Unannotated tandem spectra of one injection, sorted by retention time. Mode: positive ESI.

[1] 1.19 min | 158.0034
Peak;ProductMz;Rel. Int.
1;115.970;1.00
2;152.946;0.71
3;133.979;0.62
4;125.976;0.59
5;138.950;0.50
6;134.942;0.49
7;142.987;0.47
8;124.967;0.44
9;135.975;0.35
10;116.927;0.25

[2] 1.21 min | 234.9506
Peak;ProductMz;Rel. Int.
1;234.951;1.00
2;134.941;0.53
3;180.921;0.48
4;161.962;0.36
5;198.933;0.32
6;127.009;0.31
7;197.957;0.31
8;217.945;0.31
9;162.910;0.29
10;224.934;0.29

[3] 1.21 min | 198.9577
Peak;ProductMz;Rel. Int.
1;174.973;1.00
2;156.960;0.47
3;176.976;0.45
4;120.953;0.41
5;117.970;0.38
6;178.116;0.35
7;168.975;0.33
8;192.987;0.29
9;116.930;0.28
10;142.056;0.27

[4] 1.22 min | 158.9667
Peak;ProductMz;Rel. Int.
1;133.980;1.00
2;134.978;0.56
3;125.002;0.46
4;115.962;0.45
5;87.976;0.44
6;134.941;0.44
7;97.961;0.43
8;124.982;0.41
9;111.028;0.40
10;152.054;0.37

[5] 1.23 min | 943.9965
Peak;ProductMz;Rel. Int.
1;943.990;1.00
2;677.982;0.17
3;377.978;0.16
4;445.789;0.16
5;433.950;0.15
6;769.954;0.15
7;624.176;0.14
8;923.394;0.14
9;813.637;0.13
10;820.646;0.12

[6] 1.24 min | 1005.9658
Peak;ProductMz;Rel. Int.
1;677.966;1.00
2;944.010;0.93
3;944.950;0.85
4;157.073;0.82
5;158.023;0.82
6;943.958;0.78
7;452.989;0.67
8;845.941;0.67
9;565.953;0.60
10;973.816;0.57

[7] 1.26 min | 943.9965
Peak;ProductMz;Rel. Int.
1;943.989;1.00
2;498.476;0.22
3;427.969;0.19
4;810.130;0.19
5;941.012;0.19
6;451.974;0.18
7;499.000;0.17
8;566.005;0.17
9;454.933;0.16
10;891.979;0.16

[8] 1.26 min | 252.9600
Peak;ProductMz;Rel. Int.
1;234.951;1.00
2;198.927;0.96
3;235.942;0.42
4;180.922;0.37
5;216.939;0.30
6;236.951;0.30
7;213.939;0.21
8;183.917;0.20
9;233.006;0.20
10;145.015;0.19

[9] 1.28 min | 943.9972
Peak;ProductMz;Rel. Int.
1;943.989;1.00
2;903.045;0.28
3;902.080;0.27
4;433.941;0.25
5;443.445;0.25
6;604.932;0.24
7;777.481;0.24
8;773.622;0.22
9;498.595;0.22
10;309.790;0.21

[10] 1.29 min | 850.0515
Peak;ProductMz;Rel. Int.
1;807.999;1.00
2;675.988;0.32
3;695.972;0.19
4;359.945;0.17
5;563.955;0.15
6;405.375;0.14
7;472.929;0.14
8;381.982;0.14
9;195.099;0.13
10;60.016;0.13

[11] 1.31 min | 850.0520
Peak;ProductMz;Rel. Int.
1;807.997;1.00
2;675.983;0.42
3;265.004;0.32
4;809.004;0.24
5;543.967;0.21
6;809.017;0.20
7;624.241;0.19
8;808.095;0.18
9;346.976;0.18
10;299.941;0.15

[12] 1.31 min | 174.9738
Peak;ProductMz;Rel. Int.
1;174.974;1.00
2;156.962;0.61
3;138.956;0.34
4;158.968;0.34
5;120.956;0.30
6;133.976;0.30
7;140.958;0.30
8;164.964;0.24
9;88.951;0.22
10;145.950;0.22

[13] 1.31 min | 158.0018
Peak;ProductMz;Rel. Int.
1;134.942;1.00
2;97.958;0.91
3;152.950;0.91
4;88.956;0.69
5;124.975;0.59
6;133.979;0.55
7;115.977;0.53
8;143.987;0.52
9;96.937;0.50
10;73.937;0.42

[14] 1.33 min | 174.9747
Peak;ProductMz;Rel. Int.
1;174.972;1.00
2;138.951;0.50
3;142.987;0.45
4;156.969;0.40
5;172.966;0.39
6;158.967;0.35
7;116.970;0.28
8;144.960;0.27
9;152.948;0.26
10;105.070;0.25

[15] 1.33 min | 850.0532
Peak;ProductMz;Rel. Int.
1;807.995;1.00
2;675.982;0.37
3;564.974;0.22
4;808.116;0.21
5;809.005;0.20
6;212.928;0.16
7;177.030;0.16
8;256.964;0.16
9;563.996;0.16
10;518.581;0.15

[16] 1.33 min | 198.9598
Peak;ProductMz;Rel. Int.
1;138.953;1.00
2;174.995;0.60
3;116.934;0.58
4;176.977;0.55
5;156.968;0.51
6;174.971;0.42
7;130.881;0.38
8;46.920;0.38
9;129.027;0.37
10;81.044;0.36

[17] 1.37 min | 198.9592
Peak;ProductMz;Rel. Int.
1;156.962;1.00
2;174.971;0.72
3;158.972;0.56
4;134.943;0.26
5;119.998;0.26
6;176.971;0.26
7;152.956;0.25
8;116.030;0.24
9;192.991;0.23
10;138.962;0.23

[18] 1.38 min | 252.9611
Peak;ProductMz;Rel. Int.
1;234.947;1.00
2;216.941;0.90
3;198.931;0.70
4;164.923;0.43
5;235.936;0.27
6;127.016;0.26
7;64.901;0.23
8;236.946;0.23
9;109.099;0.23
10;139.943;0.23

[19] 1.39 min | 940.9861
Peak;ProductMz;Rel. Int.
1;424.463;1.00
2;678.002;0.90
3;413.397;0.88
4;727.668;0.85
5;135.003;0.81
6;921.980;0.77
7;442.499;0.71
8;480.065;0.71
9;901.976;0.71
10;618.768;0.69

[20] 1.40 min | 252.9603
Peak;ProductMz;Rel. Int.
1;234.949;1.00
2;198.926;0.33
3;216.935;0.20
4;252.958;0.20
5;208.925;0.15
6;138.962;0.14
7;167.925;0.13
8;186.908;0.13
9;195.033;0.13
10;189.943;0.13

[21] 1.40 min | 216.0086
Peak;ProductMz;Rel. Int.
1;138.951;1.00
2;165.931;0.54
3;140.954;0.49
4;191.932;0.48
5;128.069;0.46
6;183.129;0.45
7;156.958;0.43
8;156.003;0.42
9;199.990;0.41
10;176.898;0.39

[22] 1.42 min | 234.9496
Peak;ProductMz;Rel. Int.
1;234.954;1.00
2;208.923;0.62
3;198.927;0.52
4;148.062;0.44
5;97.963;0.41
6;99.003;0.41
7;212.931;0.39
8;71.007;0.37
9;173.010;0.37
10;189.081;0.37

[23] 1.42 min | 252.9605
Peak;ProductMz;Rel. Int.
1;234.950;1.00
2;198.930;0.74
3;217.939;0.56
4;216.938;0.52
5;236.946;0.28
6;196.050;0.27
7;199.932;0.26
8;97.995;0.26
9;192.936;0.26
10;208.934;0.26

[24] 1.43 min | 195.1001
Peak;ProductMz;Rel. Int.
1;138.945;1.00
2;174.971;0.95
3;156.963;0.86
4;146.978;0.70
5;154.991;0.70
6;158.978;0.58
7;152.980;0.56
8;188.955;0.54
9;134.945;0.48
10;116.936;0.44

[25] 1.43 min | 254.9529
Peak;ProductMz;Rel. Int.
1;234.944;1.00
2;216.930;0.64
3;198.931;0.45
4;236.950;0.29
5;200.919;0.22
6;118.005;0.21
7;225.770;0.20
8;178.937;0.20
9;231.924;0.20
10;134.945;0.19

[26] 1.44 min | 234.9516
Peak;ProductMz;Rel. Int.
1;234.951;1.00
2;168.928;0.50
3;138.965;0.47
4;133.986;0.36
5;200.930;0.34
6;161.965;0.32
7;134.953;0.29
8;152.949;0.29
9;160.989;0.29
10;124.993;0.27

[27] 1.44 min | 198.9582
Peak;ProductMz;Rel. Int.
1;174.974;1.00
2;156.961;0.92
3;176.975;0.58
4;138.961;0.40
5;188.980;0.38
6;97.993;0.38
7;177.970;0.36
8;158.974;0.35
9;120.951;0.30
10;110.015;0.29

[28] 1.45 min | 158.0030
Peak;ProductMz;Rel. Int.
1;133.978;1.00
2;97.959;0.42
3;142.991;0.41
4;143.987;0.41
5;150.970;0.39
6;152.946;0.37
7;126.018;0.36
8;124.976;0.35
9;97.035;0.34
10;140.113;0.34

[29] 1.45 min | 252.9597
Peak;ProductMz;Rel. Int.
1;234.952;1.00
2;216.940;0.88
3;198.930;0.56
4;180.929;0.44
5;134.943;0.31
6;235.952;0.30
7;218.938;0.24
8;109.860;0.23
9;162.917;0.20
10;238.904;0.20

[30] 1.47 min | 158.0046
Peak;ProductMz;Rel. Int.
1;133.980;1.00
2;116.931;0.30
3;152.952;0.30
4;118.924;0.27
5;97.960;0.23
6;126.969;0.23
7;134.150;0.22
8;140.954;0.21
9;138.959;0.19
10;104.958;0.18

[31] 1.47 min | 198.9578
Peak;ProductMz;Rel. Int.
1;138.951;1.00
2;174.968;0.92
3;158.978;0.86
4;176.977;0.82
5;106.878;0.56
6;134.943;0.49
7;195.074;0.48
8;139.961;0.47
9;156.964;0.47
10;152.952;0.46

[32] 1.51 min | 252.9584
Peak;ProductMz;Rel. Int.
1;234.949;1.00
2;198.929;0.61
3;216.936;0.52
4;161.995;0.30
5;236.943;0.28
6;217.938;0.26
7;183.911;0.25
8;235.957;0.21
9;143.063;0.20
10;200.944;0.20

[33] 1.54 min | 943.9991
Peak;ProductMz;Rel. Int.
1;943.996;1.00
2;498.485;0.24
3;766.421;0.20
4;123.102;0.18
5;451.505;0.16
6;657.945;0.15
7;395.487;0.15
8;839.125;0.14
9;389.970;0.14
10;489.495;0.14

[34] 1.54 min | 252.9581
Peak;ProductMz;Rel. Int.
1;234.949;1.00
2;180.920;0.47
3;216.935;0.43
4;198.930;0.32
5;167.909;0.24
6;232.930;0.23
7;173.927;0.23
8;140.954;0.23
9;145.946;0.23
10;58.002;0.22

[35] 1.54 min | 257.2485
Peak;ProductMz;Rel. Int.
1;168.921;1.00
2;236.946;0.56
3;252.946;0.50
4;119.094;0.44
5;200.004;0.39
6;170.932;0.38
7;234.939;0.37
8;152.948;0.36
9;254.955;0.35
10;167.915;0.34

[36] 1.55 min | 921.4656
Peak;ProductMz;Rel. Int.
1;677.975;1.00
2;789.990;0.97
3;565.959;0.42
4;321.929;0.37
5;790.992;0.28
6;453.949;0.27
7;657.967;0.20
8;433.943;0.16
9;319.932;0.16
10;543.959;0.13

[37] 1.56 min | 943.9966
Peak;ProductMz;Rel. Int.
1;943.993;1.00
2;480.492;0.24
3;496.511;0.23
4;424.463;0.21
5;187.991;0.20
6;483.784;0.19
7;498.476;0.17
8;682.229;0.17
9;902.032;0.17
10;681.876;0.17

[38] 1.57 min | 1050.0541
Peak;ProductMz;Rel. Int.
1;129.052;1.00
2;255.115;0.21
3;826.661;0.18
4;846.196;0.18
5;49.961;0.16
6;487.312;0.16
7;207.139;0.15
8;491.341;0.15
9;941.823;0.13
10;134.115;0.12

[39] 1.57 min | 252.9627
Peak;ProductMz;Rel. Int.
1;234.948;1.00
2;198.927;0.72
3;236.948;0.45
4;216.936;0.41
5;235.946;0.29
6;203.934;0.21
7;237.910;0.20
8;200.947;0.20
9;182.928;0.18
10;202.920;0.18

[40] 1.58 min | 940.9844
Peak;ProductMz;Rel. Int.
1;507.506;1.00
2;489.474;0.91
3;674.926;0.86
4;424.476;0.82
5;158.011;0.74
6;555.814;0.69
7;600.539;0.69
8;907.068;0.65
9;939.274;0.60
10;441.029;0.57

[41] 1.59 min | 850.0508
Peak;ProductMz;Rel. Int.
1;807.999;1.00
2;543.955;0.27
3;782.424;0.27
4;645.448;0.24
5;693.997;0.22
6;523.961;0.21
7;563.999;0.21
8;52.043;0.20
9;195.099;0.20
10;500.983;0.20

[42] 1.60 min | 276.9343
Peak;ProductMz;Rel. Int.
1;180.946;1.00
2;152.952;0.80
3;170.961;0.72
4;157.971;0.54
5;101.965;0.53
6;118.940;0.51
7;203.932;0.50
8;233.921;0.49
9;198.955;0.47
10;231.029;0.40

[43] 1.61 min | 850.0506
Peak;ProductMz;Rel. Int.
1;808.006;1.00
2;810.003;0.22
3;411.923;0.21
4;608.307;0.21
5;807.806;0.20
6;385.854;0.20
7;630.322;0.20
8;358.922;0.19
9;254.972;0.19
10;523.934;0.19

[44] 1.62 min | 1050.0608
Peak;ProductMz;Rel. Int.
1;129.052;1.00
2;1005.977;0.34
3;602.182;0.31
4;509.942;0.31
5;114.087;0.29
6;879.983;0.29
7;127.058;0.27
8;921.594;0.27
9;614.694;0.26
10;839.528;0.26

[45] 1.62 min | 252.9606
Peak;ProductMz;Rel. Int.
1;234.952;1.00
2;252.958;0.67
3;216.938;0.58
4;198.919;0.34
5;213.923;0.30
6;199.940;0.29
7;182.923;0.21
8;236.948;0.19
9;196.898;0.18
10;200.925;0.17

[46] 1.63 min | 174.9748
Peak;ProductMz;Rel. Int.
1;174.973;1.00
2;156.961;0.63
3;138.944;0.38
4;133.985;0.24
5;156.984;0.20
6;157.971;0.18
7;115.966;0.17
8;164.959;0.17
9;140.961;0.17
10;163.960;0.16

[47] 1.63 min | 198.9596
Peak;ProductMz;Rel. Int.
1;174.971;1.00
2;176.985;0.47
3;156.963;0.43
4;138.954;0.36
5;194.997;0.35
6;122.962;0.34
7;120.951;0.33
8;135.114;0.29
9;148.976;0.28
10;151.114;0.28

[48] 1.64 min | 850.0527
Peak;ProductMz;Rel. Int.
1;807.995;1.00
2;563.956;0.52
3;655.973;0.29
4;543.950;0.29
5;576.809;0.28
6;675.961;0.28
7;298.005;0.27
8;346.058;0.27
9;523.989;0.26
10;319.936;0.25

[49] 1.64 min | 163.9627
Peak;ProductMz;Rel. Int.
1;124.971;1.00
2;115.973;0.74
3;154.959;0.65
4;156.963;0.43
5;116.998;0.37
6;76.002;0.35
7;133.977;0.35
8;142.984;0.33
9;116.940;0.33
10;136.939;0.33

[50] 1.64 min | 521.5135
Peak;ProductMz;Rel. Int.
1;457.333;1.00
2;82.111;0.96
3;370.887;0.96
4;417.828;0.94
5;404.479;0.87
6;377.893;0.83
7;393.347;0.83
8;244.994;0.81
9;242.979;0.79
10;348.971;0.79

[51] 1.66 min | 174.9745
Peak;ProductMz;Rel. Int.
1;174.974;1.00
2;156.960;0.84
3;138.951;0.73
4;133.986;0.39
5;144.962;0.31
6;97.991;0.30
7;134.982;0.29
8;140.962;0.29
9;124.975;0.28
10;139.958;0.28

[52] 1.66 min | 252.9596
Peak;ProductMz;Rel. Int.
1;234.948;1.00
2;236.946;0.32
3;198.928;0.30
4;200.923;0.22
5;216.948;0.22
6;252.963;0.22
7;175.984;0.17
8;131.004;0.17
9;174.001;0.16
10;180.923;0.16

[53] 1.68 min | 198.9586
Peak;ProductMz;Rel. Int.
1;174.978;1.00
2;156.969;0.77
3;138.950;0.75
4;192.983;0.39
5;140.960;0.38
6;164.972;0.34
7;116.931;0.31
8;175.968;0.30
9;183.043;0.30
10;120.954;0.29

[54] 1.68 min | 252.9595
Peak;ProductMz;Rel. Int.
1;234.951;1.00
2;216.933;0.81
3;198.927;0.70
4;236.954;0.47
5;252.957;0.39
6;180.916;0.37
7;138.964;0.33
8;215.028;0.33
9;118.964;0.32
10;197.079;0.30

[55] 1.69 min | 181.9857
Peak;ProductMz;Rel. Int.
1;124.977;1.00
2;142.987;0.53
3;156.972;0.38
4;133.981;0.29
5;89.955;0.25
6;97.969;0.24
7;145.001;0.24
8;115.969;0.22
9;161.995;0.20
10;154.989;0.19

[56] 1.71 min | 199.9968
Peak;ProductMz;Rel. Int.
1;176.980;1.00
2;156.959;0.51
3;116.931;0.45
4;188.969;0.35
5;135.947;0.34
6;100.935;0.33
7;170.979;0.32
8;138.954;0.30
9;174.977;0.29
10;143.963;0.29

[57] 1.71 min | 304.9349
Peak;ProductMz;Rel. Int.
1;263.907;1.00
2;227.886;0.42
3;228.885;0.41
4;195.908;0.39
5;146.990;0.38
6;195.072;0.37
7;281.923;0.32
8;102.063;0.31
9;185.893;0.31
10;200.883;0.31

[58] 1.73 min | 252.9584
Peak;ProductMz;Rel. Int.
1;234.950;1.00
2;198.928;0.37
3;216.942;0.22
4;200.930;0.20
5;167.922;0.19
6;180.918;0.17
7;236.953;0.15
8;234.996;0.14
9;225.271;0.12
10;201.949;0.12

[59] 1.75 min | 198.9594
Peak;ProductMz;Rel. Int.
1;174.975;1.00
2;120.951;0.90
3;134.942;0.88
4;156.979;0.71
5;138.955;0.68
6;158.969;0.64
7;116.931;0.57
8;140.958;0.54
9;120.982;0.50
10;175.965;0.44

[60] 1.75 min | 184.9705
Peak;ProductMz;Rel. Int.
1;133.980;1.00
2;156.987;0.61
3;98.958;0.51
4;138.963;0.50
5;88.955;0.43
6;142.982;0.43
7;101.085;0.42
8;135.945;0.42
9;116.972;0.38
10;170.974;0.38

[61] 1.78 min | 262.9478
Peak;ProductMz;Rel. Int.
1;216.939;1.00
2;236.944;0.39
3;163.929;0.38
4;97.989;0.36
5;188.996;0.36
6;244.938;0.36
7;116.923;0.36
8;186.938;0.36
9;229.903;0.36
10;173.047;0.34

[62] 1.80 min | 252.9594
Peak;ProductMz;Rel. Int.
1;234.951;1.00
2;216.938;0.74
3;198.926;0.61
4;252.962;0.36
5;218.932;0.33
6;180.921;0.32
7;235.939;0.31
8;103.034;0.29
9;222.949;0.25
10;183.907;0.25

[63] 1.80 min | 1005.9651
Peak;ProductMz;Rel. Int.
1;1005.958;1.00
2;555.036;0.59
3;639.938;0.44
4;779.312;0.43
5;800.937;0.42
6;441.956;0.40
7;677.956;0.40
8;897.767;0.39
9;776.695;0.38
10;685.531;0.37

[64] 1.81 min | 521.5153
Peak;ProductMz;Rel. Int.
1;214.923;1.00
2;433.967;0.92
3;480.819;0.86
4;499.755;0.86
5;453.942;0.82
6;169.977;0.80
7;343.838;0.78
8;267.106;0.74
9;199.069;0.72
10;332.844;0.71

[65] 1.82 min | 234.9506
Peak;ProductMz;Rel. Int.
1;234.952;1.00
2;198.931;0.84
3;168.922;0.81
4;120.956;0.67
5;216.929;0.47
6;98.973;0.37
7;68.878;0.36
8;162.008;0.34
9;181.136;0.34
10;185.952;0.34

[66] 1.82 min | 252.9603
Peak;ProductMz;Rel. Int.
1;216.937;1.00
2;198.928;0.95
3;234.949;0.91
4;235.942;0.40
5;236.941;0.40
6;252.960;0.36
7;234.992;0.30
8;91.052;0.28
9;180.935;0.28
10;205.081;0.28

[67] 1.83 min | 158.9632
Peak;ProductMz;Rel. Int.
1;115.970;1.00
2;124.973;0.96
3;107.964;0.64
4;143.980;0.63
5;134.980;0.55
6;116.929;0.53
7;97.993;0.49
8;137.037;0.49
9;138.966;0.49
10;142.984;0.47

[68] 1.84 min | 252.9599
Peak;ProductMz;Rel. Int.
1;234.950;1.00
2;216.940;0.79
3;198.929;0.52
4;208.929;0.41
5;150.921;0.21
6;180.946;0.21
7;167.920;0.20
8;51.055;0.20
9;133.912;0.20
10;149.034;0.20

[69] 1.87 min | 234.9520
Peak;ProductMz;Rel. Int.
1;234.953;1.00
2;216.943;0.64
3;198.929;0.58
4;231.939;0.42
5;178.932;0.39
6;190.094;0.36
7;213.869;0.36
8;124.973;0.35
9;125.956;0.34
10;74.072;0.34

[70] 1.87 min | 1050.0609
Peak;ProductMz;Rel. Int.
1;129.052;1.00
2;1005.944;0.38
3;589.485;0.36
4;708.762;0.29
5;420.902;0.29
6;943.972;0.29
7;48.002;0.27
8;528.294;0.24
9;107.048;0.23
10;902.414;0.21

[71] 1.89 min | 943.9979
Peak;ProductMz;Rel. Int.
1;943.989;1.00
2;404.494;0.52
3;424.385;0.50
4;135.003;0.47
5;770.969;0.36
6;507.493;0.35
7;480.980;0.34
8;902.104;0.34
9;732.273;0.33
10;757.715;0.32

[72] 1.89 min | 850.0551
Peak;ProductMz;Rel. Int.
1;808.001;1.00
2;808.990;0.50
3;808.118;0.30
4;675.966;0.30
5;673.820;0.20
6;510.292;0.16
7;173.995;0.15
8;611.730;0.15
9;235.023;0.15
10;433.925;0.15

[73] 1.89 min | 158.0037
Peak;ProductMz;Rel. Int.
1;102.953;1.00
2;124.971;0.93
3;133.980;0.93
4;116.934;0.84
5;106.963;0.65
6;133.060;0.63
7;138.956;0.62
8;134.936;0.60
9;152.952;0.51
10;89.104;0.21

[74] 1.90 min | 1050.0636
Peak;ProductMz;Rel. Int.
1;129.054;1.00
2;1005.942;0.26
3;943.980;0.26
4;96.962;0.22
5;922.015;0.16
6;128.078;0.16
7;871.738;0.15
8;1006.003;0.13
9;489.253;0.12
10;648.685;0.12

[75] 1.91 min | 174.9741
Peak;ProductMz;Rel. Int.
1;156.963;1.00
2;174.974;0.96
3;138.952;0.69
4;115.968;0.50
5;98.975;0.30
6;166.957;0.26
7;57.046;0.25
8;122.946;0.24
9;142.982;0.22
10;161.030;0.22

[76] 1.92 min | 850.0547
Peak;ProductMz;Rel. Int.
1;808.003;1.00
2;809.001;0.55
3;656.997;0.24
4;560.771;0.21
5;694.662;0.21
6;299.927;0.21
7;583.937;0.21
8;593.669;0.19
9;510.836;0.17
10;660.703;0.17

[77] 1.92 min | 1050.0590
Peak;ProductMz;Rel. Int.
1;129.050;1.00
2;797.396;0.42
3;130.057;0.33
4;131.052;0.33
5;922.021;0.33
6;733.145;0.32
7;826.758;0.29
8;908.722;0.29
9;901.662;0.28
10;945.018;0.28

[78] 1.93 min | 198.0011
Peak;ProductMz;Rel. Int.
1;174.972;1.00
2;176.980;0.61
3;138.963;0.55
4;140.960;0.53
5;156.966;0.52
6;120.943;0.30
7;142.056;0.30
8;134.942;0.30
9;101.009;0.29
10;122.949;0.27

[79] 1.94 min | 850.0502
Peak;ProductMz;Rel. Int.
1;808.001;1.00
2;675.978;0.28
3;339.926;0.27
4;695.989;0.27
5;809.026;0.25
6;299.920;0.25
7;564.020;0.25
8;563.987;0.24
9;371.024;0.24
10;671.294;0.24

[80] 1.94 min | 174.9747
Peak;ProductMz;Rel. Int.
1;174.972;1.00
2;156.964;0.66
3;138.951;0.62
4;140.966;0.53
5;158.967;0.53
6;133.979;0.40
7;125.949;0.39
8;136.976;0.35
9;163.972;0.32
10;134.940;0.31

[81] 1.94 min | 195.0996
Peak;ProductMz;Rel. Int.
1;176.974;1.00
2;134.940;0.70
3;156.965;0.64
4;172.961;0.53
5;138.927;0.51
6;116.933;0.50
7;117.946;0.47
8;122.985;0.47
9;134.012;0.43
10;109.962;0.42

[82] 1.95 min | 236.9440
Peak;ProductMz;Rel. Int.
1;216.944;1.00
2;234.949;0.54
3;198.929;0.47
4;204.956;0.43
5;183.916;0.42
6;201.927;0.42
7;185.056;0.41
8;184.969;0.36
9;181.913;0.34
10;199.906;0.34

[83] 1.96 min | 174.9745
Peak;ProductMz;Rel. Int.
1;156.961;1.00
2;174.971;0.99
3;138.953;0.58
4;120.944;0.41
5;124.971;0.34
6;140.952;0.24
7;135.972;0.21
8;148.969;0.19
9;155.906;0.18
10;97.993;0.17

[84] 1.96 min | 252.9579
Peak;ProductMz;Rel. Int.
1;198.930;1.00
2;236.944;0.95
3;183.918;0.85
4;234.948;0.66
5;218.939;0.58
6;199.925;0.52
7;198.088;0.50
8;235.938;0.46
9;145.099;0.43
10;209.159;0.41

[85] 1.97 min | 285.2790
Peak;ProductMz;Rel. Int.
1;260.928;1.00
2;133.979;0.71
3;149.131;0.56
4;242.040;0.56
5;233.070;0.55
6;245.910;0.53
7;218.939;0.52
8;168.922;0.46
9;228.918;0.46
10;258.928;0.46

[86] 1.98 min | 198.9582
Peak;ProductMz;Rel. Int.
1;156.961;1.00
2;134.940;0.42
3;122.953;0.39
4;174.978;0.34
5;140.958;0.25
6;153.020;0.25
7;97.995;0.23
8;120.954;0.23
9;171.980;0.23
10;176.976;0.23

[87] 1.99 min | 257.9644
Peak;ProductMz;Rel. Int.
1;216.938;1.00
2;234.938;0.70
3;189.081;0.68
4;142.026;0.64
5;254.969;0.64
6;182.944;0.63
7;170.966;0.61
8;253.951;0.59
9;97.003;0.56
10;178.929;0.56

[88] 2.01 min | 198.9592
Peak;ProductMz;Rel. Int.
1;138.951;1.00
2;174.977;0.71
3;176.980;0.40
4;156.963;0.36
5;92.951;0.32
6;134.949;0.32
7;175.973;0.31
8;170.974;0.29
9;152.945;0.28
10;142.989;0.27

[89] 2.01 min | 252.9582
Peak;ProductMz;Rel. Int.
1;234.950;1.00
2;252.957;0.45
3;198.932;0.43
4;216.934;0.42
5;218.931;0.31
6;236.953;0.23
7;177.907;0.20
8;203.938;0.17
9;182.911;0.16
10;252.962;0.16

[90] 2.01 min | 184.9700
Peak;ProductMz;Rel. Int.
1;133.982;1.00
2;106.967;0.54
3;142.990;0.52
4;172.969;0.31
5;143.997;0.30
6;98.001;0.30
7;124.973;0.29
8;122.976;0.28
9;116.977;0.27
10;134.980;0.25

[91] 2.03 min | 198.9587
Peak;ProductMz;Rel. Int.
1;156.960;1.00
2;174.984;0.90
3;174.977;0.86
4;176.977;0.57
5;134.943;0.53
6;116.930;0.49
7;140.958;0.48
8;158.973;0.46
9;178.972;0.46
10;139.947;0.41

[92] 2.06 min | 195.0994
Peak;ProductMz;Rel. Int.
1;174.972;1.00
2;120.955;0.90
3;156.966;0.78
4;161.987;0.70
5;172.974;0.61
6;158.972;0.56
7;136.976;0.55
8;134.938;0.53
9;168.934;0.51
10;116.931;0.50

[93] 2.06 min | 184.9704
Peak;ProductMz;Rel. Int.
1;142.985;1.00
2;124.971;0.71
3;133.978;0.51
4;151.016;0.35
5;152.965;0.34
6;124.929;0.33
7;98.968;0.31
8;172.971;0.29
9;120.951;0.28
10;156.967;0.28

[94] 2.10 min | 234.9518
Peak;ProductMz;Rel. Int.
1;234.952;1.00
2;198.931;0.45
3;213.933;0.37
4;218.938;0.28
5;178.926;0.25
6;216.939;0.22
7;170.971;0.21
8;131.973;0.20
9;117.091;0.19
10;209.924;0.19

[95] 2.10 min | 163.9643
Peak;ProductMz;Rel. Int.
1;106.962;1.00
2;144.981;0.67
3;156.983;0.47
4;115.969;0.46
5;136.946;0.46
6;142.983;0.45
7;97.964;0.37
8;163.962;0.35
9;134.950;0.34
10;133.979;0.33

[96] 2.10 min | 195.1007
Peak;ProductMz;Rel. Int.
1;174.976;1.00
2;154.984;0.49
3;120.956;0.39
4;148.939;0.35
5;155.943;0.35
6;149.007;0.33
7;133.959;0.33
8;116.929;0.31
9;156.959;0.30
10;138.952;0.28

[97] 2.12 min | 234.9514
Peak;ProductMz;Rel. Int.
1;234.951;1.00
2;198.927;0.40
3;116.936;0.39
4;216.936;0.39
5;195.099;0.35
6;198.057;0.30
7;130.082;0.29
8;152.174;0.29
9;174.998;0.29
10;200.933;0.27

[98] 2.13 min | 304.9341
Peak;ProductMz;Rel. Int.
1;237.878;1.00
2;214.932;0.69
3;227.883;0.69
4;152.955;0.65
5;245.889;0.64
6;229.872;0.57
7;263.908;0.57
8;238.880;0.54
9;209.867;0.52
10;281.920;0.51

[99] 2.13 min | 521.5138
Peak;ProductMz;Rel. Int.
1;321.918;1.00
2;210.968;0.75
3;387.735;0.63
4;423.492;0.61
5;423.406;0.60
6;359.936;0.57
7;149.968;0.56
8;390.984;0.56
9;238.910;0.55
10;448.825;0.55

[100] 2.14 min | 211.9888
Peak;ProductMz;Rel. Int.
1;133.981;1.00
2;170.961;0.44
3;115.968;0.39
4;124.973;0.33
5;156.968;0.30
6;125.978;0.27
7;136.944;0.25
8;71.085;0.23
9;200.919;0.20
10;68.024;0.20

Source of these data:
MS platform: maXis
Run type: blank
Dataset: ICBG Stuffs Upload
